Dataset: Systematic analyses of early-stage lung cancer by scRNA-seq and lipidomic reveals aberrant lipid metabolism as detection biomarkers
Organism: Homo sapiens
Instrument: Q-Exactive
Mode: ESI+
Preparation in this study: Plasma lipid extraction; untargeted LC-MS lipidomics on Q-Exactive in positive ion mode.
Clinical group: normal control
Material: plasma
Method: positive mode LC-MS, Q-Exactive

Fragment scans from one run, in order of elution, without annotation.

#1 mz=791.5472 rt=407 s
m/z            intensidade
-----------------------------
86.097         0.113
184.074        0.747
323.225        0.288
341.237        1.000
342.240        0.115
359.248        0.284
397.264        0.079
415.275        0.171
433.240        0.084
755.571        0.090

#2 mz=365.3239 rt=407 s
m/z            intensidade
-----------------------------
88.113         0.239
91.929         0.220
99.063         0.055
254.864        0.029
365.323        1.000

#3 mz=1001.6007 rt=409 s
m/z            intensidade
-----------------------------
86.097         0.261
91.933         0.059
125.000        0.123
184.074        0.810
203.107        0.027
259.170        0.157
643.294        1.000
644.297        0.232
1001.612       0.023

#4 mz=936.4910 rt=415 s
m/z            intensidade
-----------------------------
71.074         0.030
86.097         0.249
91.928         0.041
125.000        0.114
184.074        1.000
185.076        0.023
936.487        0.202

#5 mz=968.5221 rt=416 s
m/z            intensidade
-----------------------------
86.097         0.207
88.113         0.038
91.929         0.033
125.000        0.122
184.074        1.000
185.077        0.048
259.169        0.048
968.527        0.105

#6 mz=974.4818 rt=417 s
m/z            intensidade
-----------------------------
86.097         0.230
91.930         0.093
125.000        0.127
184.074        1.000
185.078        0.074
974.469        0.190

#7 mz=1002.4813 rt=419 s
m/z            intensidade
-----------------------------
86.097         0.305
91.933         0.025
125.000        0.117
156.812        0.023
184.074        1.000
185.077        0.026
198.089        0.074
427.089        0.023
461.274        0.022
1002.475       0.258

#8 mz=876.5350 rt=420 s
m/z            intensidade
-----------------------------
86.097         0.225
91.929         0.073
104.108        0.022
125.000        0.124
184.074        1.000

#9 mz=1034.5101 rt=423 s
m/z            intensidade
-----------------------------
86.097         0.212
91.928         0.026
91.934         0.024
104.107        0.023
125.000        0.127
184.074        1.000
185.077        0.024
1034.508       0.185

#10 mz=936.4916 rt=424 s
m/z            intensidade
-----------------------------
86.097         0.237
91.933         0.051
125.000        0.124
184.074        1.000
185.077        0.068
900.508        0.025
936.493        0.133

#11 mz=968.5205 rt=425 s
m/z            intensidade
-----------------------------
86.097         0.251
91.932         0.100
125.000        0.125
184.074        1.000
185.077        0.072
932.531        0.046
968.518        0.108

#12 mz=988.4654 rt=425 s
m/z            intensidade
-----------------------------
71.074         0.034
86.097         0.307
87.101         0.032
91.932         0.122
104.108        0.027
125.000        0.147
184.074        1.000
185.077        0.047
866.748        0.026
988.456        0.280

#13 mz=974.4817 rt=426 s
m/z            intensidade
-----------------------------
71.074         0.021
86.097         0.210
91.929         0.046
91.934         0.025
125.000        0.124
184.074        1.000
185.078        0.077
974.487        0.159

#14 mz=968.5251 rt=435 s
m/z            intensidade
-----------------------------
86.097         0.232
125.000        0.127
184.074        1.000
185.078        0.066
932.529        0.038
968.521        0.109

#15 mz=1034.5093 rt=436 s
m/z            intensidade
-----------------------------
86.097         0.261
91.931         0.109
125.000        0.178
184.074        1.000
185.077        0.049
1034.496       0.156

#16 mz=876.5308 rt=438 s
m/z            intensidade
-----------------------------
86.097         0.208
91.932         0.043
125.000        0.090
184.074        1.000
185.077        0.040
876.527        0.107

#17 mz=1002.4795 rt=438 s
m/z            intensidade
-----------------------------
86.097         0.308
91.928         0.071
91.934         0.051
125.000        0.150
184.074        1.000
185.077        0.022
198.090        0.082
1002.474       0.255

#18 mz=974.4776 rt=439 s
m/z            intensidade
-----------------------------
86.097         0.223
91.930         0.101
125.001        0.111
184.074        1.000
185.077        0.068
974.478        0.144

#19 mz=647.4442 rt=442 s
m/z            intensidade
-----------------------------
59.061         0.195
91.929         0.040
159.055        1.000
160.060        0.055
306.100        0.032
343.989        0.040
398.978        0.028
439.434        0.039
615.419        0.049
647.441        0.164

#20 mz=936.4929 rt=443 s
m/z            intensidade
-----------------------------
86.097         0.220
104.108        0.020
125.000        0.141
184.074        1.000
185.077        0.064
936.487        0.176

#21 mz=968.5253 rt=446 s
m/z            intensidade
-----------------------------
86.097         0.223
91.929         0.047
125.000        0.144
184.074        1.000
185.076        0.023
968.515        0.099

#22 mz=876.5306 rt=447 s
m/z            intensidade
-----------------------------
86.097         0.180
104.108        0.022
125.000        0.100
184.074        1.000
185.077        0.032
876.528        0.109

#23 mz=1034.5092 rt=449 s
m/z            intensidade
-----------------------------
86.097         0.253
91.933         0.021
98.985         0.025
125.000        0.160
184.074        1.000
185.078        0.025
1034.505       0.201

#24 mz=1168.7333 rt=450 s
m/z            intensidade
-----------------------------
86.097         0.039
91.931         0.089
163.039        0.072
184.074        0.086
203.107        0.195
219.102        0.037
259.170        1.000
260.173        0.121
299.970        0.030
703.279        0.029

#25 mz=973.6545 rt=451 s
m/z            intensidade
-----------------------------
86.097         0.256
125.000        0.167
184.074        1.000
185.076        0.051

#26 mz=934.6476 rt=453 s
m/z            intensidade
-----------------------------
83.050         0.220
107.050        0.376
163.112        0.673
184.074        1.000
219.175        0.456
415.176        0.545
471.239        0.413
527.302        0.455
693.366        0.214
749.428        0.222

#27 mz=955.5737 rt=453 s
m/z            intensidade
-----------------------------
86.097         0.260
91.933         0.080
125.000        0.187
184.074        0.963
325.339        0.027
331.185        0.030
631.902        0.027
632.170        0.027
658.252        0.032
955.574        1.000

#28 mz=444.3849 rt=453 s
m/z            intensidade
-----------------------------
57.071         0.044
59.061         0.400
99.081         0.040
150.092        0.237
151.099        0.068
178.087        0.054
311.160        0.044
416.390        1.000
417.391        0.240
444.381        0.195

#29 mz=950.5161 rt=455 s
m/z            intensidade
-----------------------------
86.097         0.279
91.931         0.089
125.000        0.120
184.074        1.000
185.078        0.037
259.171        0.031
651.550        0.021
726.317        0.024
923.780        0.028
950.510        0.216

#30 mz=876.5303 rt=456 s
m/z            intensidade
-----------------------------
86.097         0.183
125.000        0.102
184.074        1.000
185.077        0.032
876.529        0.128
